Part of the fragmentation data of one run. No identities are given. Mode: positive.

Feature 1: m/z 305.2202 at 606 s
126.849 (43), 179.135 (45), 212.231 (40), 285.273 (41), 303.102 (39), 303.137 (100), 305.219 (58)

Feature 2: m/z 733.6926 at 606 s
103.040 (60), 132.988 (97), 150.123 (63), 158.964 (58), 223.139 (97), 226.951 (98), 228.004 (78), 261.151 (63), 320.851 (71), 357.160 (65), 404.358 (74), 447.163 (71), 464.696 (57), 512.946 (71), 549.925 (57), 648.838 (77), 663.455 (62), 666.446 (74), 698.943 (77), 714.505 (71), 730.597 (100), 731.500 (95)

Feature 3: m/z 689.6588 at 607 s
119.090 (82), 128.956 (72), 158.964 (63), 216.921 (59), 226.953 (57), 227.962 (63), 255.230 (54), 307.117 (53), 309.276 (59), 329.088 (63), 352.913 (51), 362.013 (57), 365.131 (50), 399.317 (50), 494.954 (75), 561.115 (55), 598.866 (62), 615.171 (59), 649.695 (58), 673.503 (67), 687.401 (70), 687.443 (100)

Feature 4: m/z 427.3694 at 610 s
158.961 (33), 220.210 (12), 224.044 (9), 226.951 (100), 259.046 (11), 282.122 (10), 294.940 (9), 295.225 (10), 295.252 (10), 311.295 (21), 329.240 (12), 343.135 (9), 343.183 (9), 348.319 (10), 359.243 (9), 385.229 (14), 424.280 (11), 424.344 (14), 424.443 (10), 425.267 (10), 425.455 (13), 425.488 (11)

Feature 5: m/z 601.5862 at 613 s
158.971 (79), 181.122 (42), 226.951 (100), 300.082 (51), 332.921 (50), 335.245 (40), 352.886 (34), 383.231 (37), 394.204 (38), 397.244 (49), 420.248 (34), 430.914 (51), 464.898 (38), 465.230 (41), 469.258 (39), 532.286 (33), 557.454 (37), 566.894 (39), 581.037 (43), 598.404 (39), 599.410 (36), 601.583 (41)

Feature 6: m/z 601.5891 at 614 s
128.949 (34), 158.960 (48), 184.885 (44), 197.979 (41), 212.048 (33), 216.918 (51), 226.949 (100), 272.198 (44), 294.938 (34), 311.294 (37), 320.860 (39), 352.796 (36), 362.930 (37), 431.920 (46), 463.912 (51), 504.955 (41), 516.304 (50), 531.992 (37), 543.430 (42), 560.526 (44), 598.396 (43), 599.504 (42)

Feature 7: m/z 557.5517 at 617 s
165.020 (79), 172.030 (88), 216.924 (100), 306.200 (77), 311.287 (77), 352.897 (71), 373.298 (93), 411.257 (71), 422.887 (73), 433.100 (91), 438.846 (64), 476.410 (79), 491.150 (71), 491.538 (68), 524.834 (82), 526.842 (62), 554.334 (75), 554.391 (86), 554.840 (71), 555.248 (68), 555.347 (70), 555.501 (88)

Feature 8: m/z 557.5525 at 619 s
119.057 (38), 134.999 (40), 158.962 (57), 172.111 (39), 184.887 (38), 226.952 (69), 282.956 (39), 284.966 (38), 318.160 (36), 321.128 (54), 354.893 (43), 357.137 (44), 377.148 (39), 472.341 (37), 489.304 (59), 515.323 (55), 527.833 (38), 553.874 (43), 554.381 (83), 555.311 (37), 555.393 (100), 555.602 (42)

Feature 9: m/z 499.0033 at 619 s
158.962 (17), 184.893 (8), 193.204 (7), 208.140 (8), 226.952 (100), 228.959 (7), 232.087 (9), 275.114 (8), 343.249 (8), 362.926 (21), 363.020 (7), 428.290 (13), 430.230 (7), 430.912 (11), 441.287 (7), 455.125 (12), 466.310 (7), 466.804 (8), 496.252 (7), 496.323 (8), 497.258 (8), 497.414 (7)

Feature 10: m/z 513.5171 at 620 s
167.045 (9), 172.114 (9), 188.094 (9), 226.948 (30), 243.945 (12), 254.289 (9), 255.290 (10), 306.892 (10), 359.058 (11), 377.356 (10), 379.920 (9), 380.808 (10), 381.295 (10), 439.258 (11), 471.106 (11), 473.095 (16), 481.225 (9), 509.346 (9), 510.557 (100), 510.844 (15), 511.359 (14), 511.565 (43)

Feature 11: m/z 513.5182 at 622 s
118.054 (35), 172.113 (26), 188.102 (29), 210.114 (28), 226.952 (49), 254.284 (29), 264.917 (24), 362.914 (27), 381.107 (27), 445.876 (27), 447.908 (25), 449.168 (26), 471.097 (36), 471.805 (24), 472.105 (33), 473.105 (39), 475.104 (34), 510.348 (44), 510.555 (100), 510.844 (33), 511.368 (35), 511.557 (82)

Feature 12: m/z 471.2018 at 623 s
116.051 (26), 158.967 (13), 172.118 (25), 173.115 (22), 184.885 (13), 192.064 (17), 197.990 (12), 210.114 (13), 231.951 (17), 270.026 (12), 270.968 (12), 282.106 (11), 286.035 (13), 288.031 (13), 337.245 (14), 338.156 (11), 395.165 (11), 427.282 (21), 455.232 (11), 468.294 (12), 469.284 (24), 469.385 (100)

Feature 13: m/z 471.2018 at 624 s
116.054 (12), 140.147 (6), 158.962 (11), 169.153 (6), 172.115 (19), 189.012 (7), 200.951 (9), 226.955 (9), 234.007 (7), 265.963 (5), 286.039 (10), 288.038 (6), 343.102 (6), 351.699 (8), 407.136 (6), 427.284 (14), 428.283 (13), 429.288 (6), 439.304 (7), 459.862 (6), 469.297 (10), 469.386 (100)

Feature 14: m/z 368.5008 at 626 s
109.099 (40), 132.986 (46), 133.078 (45), 147.079 (44), 184.188 (41), 187.056 (43), 189.165 (44), 232.976 (75), 252.875 (38), 282.978 (40), 283.260 (59), 300.982 (51), 301.208 (100), 302.213 (45), 303.158 (46), 310.274 (53), 324.318 (40), 325.331 (47), 334.834 (46), 366.155 (40), 366.265 (54)

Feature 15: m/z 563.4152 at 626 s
226.951 (100), 239.013 (18), 267.042 (17), 288.917 (27), 362.930 (50), 366.394 (19), 408.868 (18), 430.915 (56), 431.920 (17), 433.198 (20), 434.202 (24), 434.239 (18), 435.252 (27), 447.222 (28), 448.222 (28), 460.212 (21), 488.297 (18), 515.342 (18), 535.268 (25), 535.313 (21), 536.304 (32), 561.319 (36)

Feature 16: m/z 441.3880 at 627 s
158.962 (37), 236.991 (32), 275.111 (42), 306.890 (29), 315.161 (24), 325.122 (37), 329.162 (20), 357.194 (26), 371.156 (47), 372.169 (35), 380.397 (32), 400.299 (29), 438.248 (78), 438.492 (28), 439.245 (51), 439.285 (100), 439.350 (28), 439.527 (31)

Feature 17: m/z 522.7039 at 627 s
108.083 (79), 129.990 (73), 141.075 (60), 184.896 (51), 201.164 (59), 266.860 (60), 268.306 (56), 269.902 (53), 270.314 (63), 320.874 (86), 321.869 (62), 386.190 (58), 393.209 (55), 437.288 (67), 455.274 (55), 455.306 (59), 486.254 (93), 486.922 (68), 489.331 (100), 519.331 (73), 519.819 (56), 520.547 (59)

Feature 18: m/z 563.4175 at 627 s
74.036 (34), 90.977 (34), 135.004 (33), 187.118 (32), 226.951 (93), 329.149 (32), 362.800 (34), 362.925 (43), 419.278 (36), 430.912 (100), 435.251 (60), 448.220 (44), 449.274 (35), 475.234 (32), 498.893 (33), 516.322 (48), 535.264 (43), 535.314 (46), 536.306 (38), 537.295 (38), 561.331 (62), 561.397 (58)

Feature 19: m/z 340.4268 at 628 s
102.097 (52), 133.991 (39), 134.021 (42), 135.004 (100), 179.183 (28), 184.890 (41), 255.134 (35), 268.162 (30), 293.958 (28), 296.293 (38), 301.138 (32), 302.140 (32), 312.152 (30), 326.176 (26), 338.260 (34)

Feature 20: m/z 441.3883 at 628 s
113.968 (44), 171.001 (28), 213.951 (29), 232.133 (37), 236.979 (30), 242.159 (28), 268.296 (27), 273.961 (38), 288.921 (26), 292.061 (30), 303.117 (26), 306.911 (40), 342.148 (39), 362.350 (35), 371.160 (32), 375.250 (28), 429.291 (29), 437.247 (39), 438.500 (51), 438.788 (28), 439.240 (34), 439.276 (100)

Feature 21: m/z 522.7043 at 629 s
150.123 (37), 184.887 (50), 185.901 (33), 226.946 (35), 232.980 (35), 270.310 (100), 276.936 (34), 299.263 (32), 337.158 (32), 349.795 (34), 381.193 (41), 425.190 (34), 437.184 (36), 441.298 (69), 462.383 (35), 472.904 (35), 478.028 (32), 492.810 (37), 505.081 (44), 507.557 (37), 517.601 (35), 520.259 (38)

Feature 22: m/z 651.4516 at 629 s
129.993 (14), 158.966 (28), 226.953 (22), 235.160 (14), 243.945 (15), 362.928 (28), 418.350 (16), 447.906 (22), 450.235 (17), 478.237 (30), 507.270 (22), 564.274 (15), 565.280 (19), 577.279 (20), 578.290 (100), 579.296 (32), 580.296 (15), 585.849 (25), 592.586 (15), 608.325 (14), 624.285 (16), 630.085 (14)

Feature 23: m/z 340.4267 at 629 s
166.121 (98), 243.209 (91), 267.267 (93), 284.249 (91), 321.316 (88), 327.178 (100), 338.364 (93)

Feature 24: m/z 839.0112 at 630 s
115.081 (9), 158.964 (18), 187.143 (9), 226.952 (100), 228.955 (8), 256.210 (11), 294.937 (18), 353.111 (11), 362.925 (25), 414.747 (10), 425.301 (10), 425.900 (8), 430.915 (11), 432.897 (11), 441.302 (9), 510.857 (10), 566.888 (33), 634.877 (14), 636.997 (10), 700.475 (10), 702.863 (22), 771.491 (9)

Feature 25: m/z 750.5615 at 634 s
226.955 (4), 313.150 (2), 329.251 (3), 383.211 (3), 430.910 (2), 467.268 (3), 474.941 (3), 495.291 (3), 523.229 (3), 525.859 (3), 637.276 (3), 693.344 (5), 694.353 (4), 695.347 (3), 696.359 (3), 709.284 (3), 709.380 (100), 709.594 (3), 710.383 (55), 711.378 (58), 712.383 (21), 713.380 (7)

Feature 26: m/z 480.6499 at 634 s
127.149 (5), 142.935 (3), 165.014 (5), 173.845 (3), 190.020 (3), 197.112 (4), 203.132 (5), 208.953 (3), 244.084 (4), 247.231 (5), 254.279 (3), 275.170 (5), 296.898 (4), 329.022 (4), 352.187 (3), 441.297 (100), 442.302 (31), 443.302 (4), 444.817 (6), 449.238 (4), 477.226 (4), 478.805 (6)

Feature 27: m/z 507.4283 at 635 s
188.102 (9), 210.114 (11), 226.951 (9), 230.927 (7), 254.280 (8), 256.263 (11), 270.315 (9), 285.312 (10), 300.968 (8), 301.890 (7), 306.886 (8), 372.172 (10), 398.878 (9), 417.242 (9), 426.790 (9), 437.237 (11), 439.161 (8), 441.298 (100), 441.356 (9), 442.301 (21), 505.310 (10), 505.550 (8)

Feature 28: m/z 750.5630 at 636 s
209.040 (2), 226.952 (4), 301.158 (3), 331.221 (2), 331.264 (3), 345.158 (3), 362.934 (4), 441.292 (3), 653.310 (4), 668.867 (2), 686.947 (3), 693.350 (6), 694.356 (3), 695.346 (4), 709.285 (2), 709.380 (100), 710.383 (50), 710.502 (3), 711.380 (60), 712.385 (22), 714.844 (2), 747.433 (3)

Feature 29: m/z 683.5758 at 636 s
226.946 (100), 227.947 (41), 265.967 (40), 279.940 (43), 283.269 (52), 297.296 (35), 320.873 (38), 343.990 (41), 430.945 (39), 441.284 (39), 456.850 (44), 460.831 (39), 493.233 (57), 528.464 (40), 595.840 (37), 613.333 (36), 649.343 (38), 662.742 (36), 663.500 (36), 674.488 (41), 680.475 (51), 681.456 (45)

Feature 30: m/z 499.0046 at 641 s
156.951 (7), 158.968 (14), 165.014 (6), 175.014 (11), 226.951 (100), 294.936 (13), 320.856 (7), 352.119 (7), 362.924 (41), 363.921 (7), 396.180 (7), 430.907 (13), 441.296 (10), 442.297 (7), 458.116 (7), 496.292 (7), 496.332 (16), 496.538 (8), 496.830 (7), 497.236 (10), 497.310 (14), 497.361 (7)

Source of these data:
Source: Cyanobacteria
Instrument: maXis
Preparation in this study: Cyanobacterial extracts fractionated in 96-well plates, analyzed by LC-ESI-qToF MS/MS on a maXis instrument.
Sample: method: LC-ESI-qToF MS/MS, maXis
Project: Cyanobacteria
